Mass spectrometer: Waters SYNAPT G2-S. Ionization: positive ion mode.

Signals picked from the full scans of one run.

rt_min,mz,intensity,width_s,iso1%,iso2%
7.93,790.584,7.4e2,7,23,-
7.95,289.153,2.8e3,5,-,-
7.95,542.320,2.0e3,4,-,-
7.95,314.284,1.5e3,4,16,-
7.98,241.216,6.0e2,3,-,-
8.00,813.442,6.2e2,28,35,-
8.02,413.266,5.9e2,5,-,-
8.02,334.214,5.6e2,8,-,-
8.02,296.259,4.4e2,14,-,-
8.02,279.232,4.4e2,11,-,-
8.03,212.237,1.6e3,7,19,-
8.03,119.086,6.0e2,3,-,-
8.07,400.364,4.6e2,6,-,-
8.07,397.164,3.8e2,22,-,-
8.10,163.076,1.2e3,6,-,-
8.10,413.135,7.6e2,13,-,-
8.10,277.217,7.0e2,5,-,-
8.10,325.211,6.6e2,5,-,-
8.10,357.170,5.5e2,12,-,-
8.11,381.109,2.6e3,6,22,-
8.11,105.034,9.1e2,6,-,-
8.13,335.219,1.4e3,10,24,-
8.13,351.192,5.5e2,7,-,-
8.13,661.491,5.1e2,3,-,-
8.15,528.410,4.4e3,4,-,-
8.15,572.436,3.7e3,3,-,-
8.15,269.209,2.1e3,3,-,-
8.15,313.236,2.0e3,5,-,-
8.15,565.354,7.0e2,3,-,-
8.15,282.279,5.4e2,11,-,-
8.15,753.448,3.5e2,12,-,-
8.16,379.304,6.5e3,4,-,-
8.16,440.358,6.3e3,4,-,-
8.16,484.384,5.1e3,3,-,-
8.16,335.279,4.6e3,4,-,-
8.16,283.263,3.4e3,4,-,-
8.16,429.282,1.7e3,5,23,-
8.16,820.562,1.3e3,8,39,-
8.16,467.356,1.2e3,3,-,-
8.16,195.122,8.4e2,4,-,-
8.16,133.086,6.3e2,6,-,-
8.16,864.591,5.6e2,6,27,-
8.16,239.148,5.4e2,8,-,-
8.16,810.422,4.4e2,10,-,-
8.18,395.206,6.3e3,3,16,-
8.18,732.509,5.1e3,6,44,11
8.18,286.310,3.6e3,4,-,-
8.18,776.536,2.7e3,6,36,11
8.18,451.326,1.5e3,5,33,-
8.18,467.227,1.2e3,4,-,-
8.18,225.112,9.5e2,4,-,-
8.18,709.411,8.0e2,6,48,-
8.18,445.259,6.8e2,5,-,-
8.18,671.459,6.7e2,6,49,-
8.18,693.437,5.7e2,7,31,-
8.18,753.439,4.6e2,7,-,-
8.18,468.353,4.0e2,5,-,-
8.20,473.309,6.6e3,4,23,3
8.20,227.201,6.6e3,8,16,-
8.20,489.282,2.4e3,4,12,-
8.20,665.388,1.8e3,7,32,-
8.20,649.413,1.3e3,6,25,-
8.20,184.074,5.7e2,5,-,-
8.22,495.352,7.4e3,4,23,-
8.22,533.308,5.9e3,4,25,9
8.22,539.379,5.6e3,5,29,6
8.22,512.378,3.9e3,8,29,6
8.22,583.404,3.3e3,7,32,7
8.22,621.360,2.5e3,7,26,11
8.22,605.385,2.2e3,11,42,-
8.22,627.432,1.5e3,7,27,-
8.22,277.216,7.3e2,5,-,-
8.22,341.316,6.8e2,4,-,-
8.23,561.361,6.2e3,5,33,9
8.23,577.333,4.6e3,5,25,9
8.23,605.388,2.3e3,8,40,-
8.23,400.342,1.5e3,4,-,-
8.23,813.450,5.4e2,25,-,-
8.23,817.395,3.6e2,30,-,-
8.25,372.348,4.8e3,4,25,-
8.25,978.387,4.8e2,7,-,-
8.28,301.141,6.6e3,5,19,-
8.28,304.300,2.0e3,5,25,-
8.28,428.373,1.0e3,7,27,-
8.28,273.186,5.0e2,4,-,-
8.28,457.361,4.7e2,5,-,-
8.30,320.255,2.7e3,5,18,-
8.30,336.229,9.3e2,5,-,-
8.30,280.264,7.9e2,5,-,-
8.30,480.307,7.6e2,6,-,-
8.34,104.107,4.0e2,6,-,-
8.36,416.373,1.7e3,5,-,-
8.36,504.342,1.6e3,4,26,-
8.36,279.233,4.7e2,8,-,-
8.38,378.262,1.0e3,6,-,-
8.40,358.368,2.5e3,4,-,-
8.40,240.268,7.5e2,5,-,-
8.40,385.379,6.2e2,5,-,-
8.40,305.246,4.6e2,7,-,-
8.40,349.235,4.6e2,8,-,-
8.42,614.446,2.2e3,3,-,-
8.42,658.472,1.7e3,5,-,-
8.42,540.375,3.5e2,7,-,-
8.43,570.421,2.7e3,3,-,-
8.43,526.395,2.1e3,3,-,-
8.43,369.384,1.1e3,4,-,-
8.45,227.201,6.9e3,4,14,-
8.45,399.273,7.9e2,4,-,-
8.47,508.375,2.7e3,4,-,-
8.47,283.224,1.8e3,3,-,-
8.47,766.529,9.5e2,5,-,-
8.48,597.083,3.5e3,5,-,-
8.48,678.478,2.3e3,4,16,-
8.48,722.504,1.0e3,5,-,-
8.48,327.252,7.1e2,5,-,-
8.48,686.469,5.4e2,6,-,-
8.48,512.418,4.7e2,10,-,-
8.48,810.429,4.4e2,17,-,-
8.50,634.450,2.6e3,7,46,-
8.50,462.290,3.8e2,5,-,-
8.50,269.247,3.6e2,8,-,-
8.52,590.427,3.8e3,4,35,-
8.52,268.300,2.9e3,4,-,-
8.52,634.453,2.0e3,5,61,-
8.52,313.214,1.5e3,5,17,-
8.52,291.230,6.2e2,6,-,-
8.52,517.334,5.1e2,31,-,-
8.52,485.350,4.6e2,3,-,-
8.52,642.440,4.2e2,8,-,-
8.52,329.187,4.2e2,6,-,-
8.52,416.375,4.1e2,3,-,-
8.52,598.417,3.9e2,7,-,-
8.54,546.399,3.5e3,5,26,-
8.54,502.373,3.2e3,4,24,-
8.54,331.224,2.5e3,4,-,-
8.54,441.321,1.1e3,4,-,-
8.54,397.295,1.1e3,4,-,-
8.54,489.206,5.6e2,11,-,-
8.54,554.388,4.1e2,5,-,-
8.55,311.294,2.3e3,3,18,-
8.55,458.347,1.5e3,5,29,-
8.55,375.250,1.0e3,6,22,-
8.55,271.154,7.5e2,4,-,-
8.55,391.224,7.1e2,4,-,-
8.55,227.128,5.7e2,4,-,-
8.55,347.201,4.5e2,7,-,-
8.57,622.406,2.8e3,3,-,-
8.57,595.421,4.1e2,8,-,-
8.59,282.279,9.6e2,9,-,-
8.59,588.363,7.7e2,4,-,-
8.60,309.204,1.2e3,7,-,-
8.60,369.347,1.1e3,5,32,-
8.60,428.374,8.2e2,6,-,-
8.60,551.347,4.0e2,8,-,-
8.63,312.363,4.9e3,5,25,-
8.63,400.379,3.2e3,4,-,-
8.63,363.250,1.8e3,6,22,-
8.63,350.266,1.8e3,8,-,-
8.63,379.224,6.8e2,7,-,-
8.63,644.494,5.0e2,7,-,-
8.65,366.241,7.3e2,9,-,-
8.65,430.390,7.2e2,16,-,-
8.67,592.397,1.0e3,4,-,-
8.67,593.402,6.9e2,4,-,-
8.67,864.619,3.6e2,7,-,-
8.68,297.240,2.7e3,5,-,-
8.68,594.407,7.1e2,4,-,-
8.68,669.505,5.9e2,6,-,-
8.68,615.495,4.0e2,7,-,-
8.70,732.544,1.7e3,5,-,-
8.70,776.571,5.1e2,5,-,-
8.70,908.712,3.9e2,6,-,-
8.72,644.494,2.9e3,3,44,-
8.72,688.520,2.6e3,4,35,-
8.72,383.363,8.2e2,5,-,-
8.72,703.541,4.1e2,13,-,-
8.74,600.468,6.5e3,3,12,-
8.75,672.525,1.5e3,4,-,-
8.75,737.263,7.4e2,6,-,-
8.77,451.362,4.7e3,4,-,-
8.77,489.318,1.1e3,3,-,-
8.77,239.149,6.4e2,9,-,-
8.77,483.409,6.1e2,8,-,-
8.77,489.288,5.8e2,6,31,-
8.77,283.174,4.1e2,4,-,-
8.79,407.337,7.5e3,3,-,-
8.79,297.240,6.1e3,3,21,-
8.79,341.266,5.1e3,4,-,-
8.79,424.363,4.0e3,3,-,-
8.79,151.096,2.4e3,4,-,-
8.79,357.240,2.1e3,3,-,-
8.79,195.123,1.5e3,4,-,-
8.79,133.086,1.4e3,4,-,-
8.79,445.292,8.5e2,3,-,-
8.79,429.261,7.8e2,3,-,-
8.79,177.112,7.1e2,5,-,-
8.79,574.396,6.1e2,4,-,-
8.79,445.234,4.2e2,5,-,-
8.79,908.700,4.1e2,8,-,-
8.80,530.367,6.8e2,6,-,-
8.80,327.252,4.2e2,8,-,-
8.82,383.240,7.4e2,3,-,-
8.82,374.303,6.7e2,5,-,-
8.84,486.342,8.3e2,3,-,-
8.84,357.211,5.6e2,20,-,-
8.84,533.314,3.9e2,8,-,-
8.86,388.394,7.5e3,5,32,-
8.86,442.315,9.0e2,7,-,-
8.86,367.245,8.9e2,7,-,-
8.86,465.379,8.1e2,6,-,-
8.86,305.245,4.9e2,23,-,-
8.86,952.733,3.7e2,13,-,-
8.87,443.219,8.5e2,5,-,-
8.87,842.581,6.8e2,7,-,-
8.87,798.554,5.3e2,7,-,-
8.87,886.610,3.5e2,7,-,-
8.90,427.246,1.1e3,5,-,-
8.90,662.439,9.6e2,7,-,-
8.90,429.261,8.0e2,5,-,-
8.90,335.126,6.7e2,9,-,-
8.90,445.233,6.4e2,4,-,-
8.90,311.126,6.1e2,14,-,-
8.90,413.269,5.9e2,5,-,-
8.90,754.534,5.5e2,7,60,-
8.90,584.480,5.3e2,5,-,-
8.90,441.301,4.0e2,11,-,-
8.92,730.562,1.2e3,4,42,-
8.92,327.100,5.6e2,11,-,-
8.94,311.256,5.8e3,6,-,-
8.94,133.064,6.7e2,7,-,-
8.94,725.525,4.6e2,8,64,-
8.94,878.642,4.1e2,6,-,-
8.94,395.202,4.1e2,9,-,-
8.94,240.230,3.8e2,13,-,-
8.95,397.379,2.1e3,5,29,-
8.95,510.392,1.5e3,4,-,-
8.95,556.405,1.0e3,35,-,-
8.95,161.060,9.8e2,5,-,-
8.95,790.587,9.6e2,4,59,-
8.95,768.547,9.0e2,8,34,-
8.95,724.520,6.0e2,12,-,-
8.95,839.289,4.4e2,4,-,-
8.95,834.617,3.9e2,7,-,-
8.95,776.542,3.7e2,14,-,-
8.97,746.560,1.7e3,4,36,-
8.97,680.492,9.9e2,5,-,-
8.97,636.465,7.2e2,7,50,-
8.97,327.231,6.1e2,5,-,-
8.97,575.416,3.9e2,5,-,-
8.99,702.536,2.7e3,4,34,-
8.99,340.393,1.7e3,4,-,-
9.00,658.509,3.0e3,5,38,-
9.00,427.244,1.9e3,5,16,-
9.00,443.220,9.4e2,7,-,-
9.00,732.516,6.3e2,12,-,-
9.02,256.264,6.1e3,4,-,-
9.02,570.457,5.0e3,4,30,-
9.02,614.483,3.0e3,4,33,-
9.02,645.462,7.4e2,25,-,-
9.02,258.279,5.8e2,22,-,-
9.02,365.136,5.4e2,21,-,-
9.04,526.431,6.6e3,4,35,-
9.04,337.236,2.7e3,3,-,-
9.04,465.379,2.1e3,3,39,-
9.04,509.405,9.2e2,5,-,-
9.04,689.486,5.8e2,13,-,-
9.04,386.399,5.1e2,4,-,-
9.06,482.405,6.0e3,3,37,-
9.06,438.380,5.1e3,4,26,-
9.06,896.464,3.4e3,3,-,-
9.06,917.392,2.5e3,3,-,-
9.06,333.300,2.2e3,4,-,-
9.06,355.283,2.0e3,5,-,-
9.06,151.098,1.6e3,4,-,-
9.06,171.139,1.4e3,4,-,-
9.06,371.256,1.2e3,4,-,-
9.06,133.086,1.0e3,4,-,-
9.06,441.262,1.0e3,5,-,-
9.06,459.308,9.9e2,3,-,-
9.06,415.281,7.2e2,7,-,-
9.06,658.513,6.7e2,6,-,-
9.06,505.183,6.4e2,49,-,-
9.06,821.646,5.9e2,8,-,-
9.06,312.261,5.4e2,8,-,-
9.06,838.658,4.9e2,19,-,-
9.06,503.338,4.7e2,7,-,-
9.06,536.612,4.3e2,11,-,-
9.06,826.622,4.2e2,11,-,-
9.06,391.284,4.0e2,5,-,-
9.06,309.279,3.6e2,17,-,-
9.06,399.313,3.6e2,7,-,-
9.06,817.389,3.6e2,4,-,-
9.07,725.255,1.2e3,3,-,-
9.07,411.394,1.0e3,8,-,-
9.07,437.286,6.5e2,6,-,-
9.07,402.356,4.1e2,7,-,-
9.07,215.126,4.1e2,18,-,-
9.09,270.280,5.0e3,3,-,-
9.09,864.675,1.6e3,20,59,17
9.09,788.607,1.5e3,4,54,-
9.09,908.700,8.8e2,26,54,-
9.09,480.329,7.2e2,7,-,-
9.09,814.569,4.3e2,15,72,-
9.09,575.244,3.7e2,15,-,-
9.11,282.279,9.8e2,4,-,-
9.11,429.261,9.5e2,7,-,-
9.11,594.412,8.3e2,4,-,-
9.11,794.633,5.9e2,22,-,-
9.11,493.352,5.9e2,9,47,-
9.11,719.542,5.7e2,13,-,-
9.11,236.168,5.3e2,22,-,-
9.11,510.400,3.7e2,7,-,-
9.11,817.663,3.6e2,11,51,-
9.11,777.540,3.6e2,13,-,-
9.12,792.589,3.1e3,30,54,16
9.12,458.471,7.6e2,5,-,-
9.12,325.211,7.1e2,8,-,-
9.12,578.659,6.5e2,19,56,-
9.12,376.319,5.8e2,11,-,-
9.12,251.047,4.6e2,11,-,-
9.12,516.425,3.7e2,15,-,-
9.14,457.292,7.9e2,13,-,-
9.14,451.304,6.2e2,11,-,-
9.14,425.413,5.0e2,7,-,-
9.14,194.118,4.6e2,23,-,-
9.14,455.276,4.4e2,10,-,-
9.14,311.295,4.0e2,9,-,-
9.17,441.297,9.5e2,13,35,-
9.17,371.126,8.4e2,6,-,-
9.17,812.449,5.1e2,9,-,-
9.17,557.408,5.1e2,19,-,-
9.17,577.334,4.8e2,60,-,-
9.17,463.302,4.6e2,6,-,-
9.17,795.638,4.1e2,14,-,-
9.17,870.647,4.0e2,26,-,-
9.17,551.503,3.8e2,13,-,-
9.19,325.272,3.1e3,5,19,-
9.19,357.212,8.7e2,15,-,-
9.19,489.288,6.9e2,29,-,-
9.19,355.152,5.4e2,9,-,-
9.19,732.500,5.2e2,13,-,-
9.19,776.544,5.0e2,8,-,-
9.19,455.343,4.7e2,8,-,-
9.19,703.487,4.1e2,17,-,-
9.19,815.652,4.0e2,6,-,-
9.20,598.628,4.3e3,10,46,9
9.20,832.598,1.0e3,5,45,-
9.20,575.102,6.3e2,6,-,-
9.20,591.218,5.3e2,14,-,-
9.20,745.537,3.6e2,7,-,-
9.20,387.098,3.6e2,8,-,-
9.22,820.649,1.8e3,19,-,-
9.22,804.601,1.7e3,7,-,-
9.22,788.570,1.5e3,6,41,18
9.22,601.436,6.5e2,16,-,-
9.22,435.200,3.7e2,33,-,-
9.24,716.549,2.3e3,3,51,21
9.24,700.520,2.2e3,7,48,24
9.24,760.576,2.2e3,3,-,-
9.24,744.547,2.0e3,8,36,-
9.24,381.276,1.3e3,5,-,-
9.24,838.662,4.7e2,26,-,-
9.24,750.617,4.4e2,9,-,-
9.24,776.527,3.9e2,11,-,-
9.26,672.526,4.6e3,4,-,-
9.26,656.494,2.4e3,8,38,-
9.26,612.468,1.9e3,8,37,-
9.26,529.371,1.4e3,6,-,-
9.26,902.640,1.2e3,6,65,-
9.26,846.650,1.0e3,4,63,-
9.26,550.418,7.0e2,30,-,-
9.26,297.240,7.0e2,8,-,-
9.26,946.665,6.2e2,5,59,-
9.26,595.440,5.8e2,6,-,-
9.26,677.421,5.6e2,12,-,-
9.26,350.254,4.6e2,23,-,-
9.26,841.582,4.0e2,31,-,-
9.26,835.513,3.9e2,6,-,-
9.26,150.113,3.9e2,44,-,-
9.27,628.499,5.2e3,5,29,-
9.27,814.588,5.0e3,6,15,15
9.27,858.614,2.8e3,6,47,16
9.27,815.589,2.1e3,5,21,-
9.27,283.263,1.8e3,11,-,-
9.27,573.397,1.4e3,6,-,-
9.27,250.177,1.1e3,8,-,-
9.27,551.414,1.0e3,5,36,-
9.27,568.442,1.0e3,7,37,-
9.27,633.395,8.3e2,5,-,-
9.27,589.371,7.6e2,8,-,-
9.27,415.151,7.3e2,7,-,-
9.27,709.505,7.1e2,3,67,-
9.27,284.266,6.9e2,10,-,-
9.27,266.173,6.0e2,8,-,-
9.27,617.420,5.8e2,5,48,-
9.27,362.303,4.5e2,6,-,-
9.27,871.721,3.8e2,14,-,-
9.29,770.562,6.8e3,6,52,12
9.29,584.473,5.6e3,4,39,-
9.29,540.447,4.8e3,3,34,-
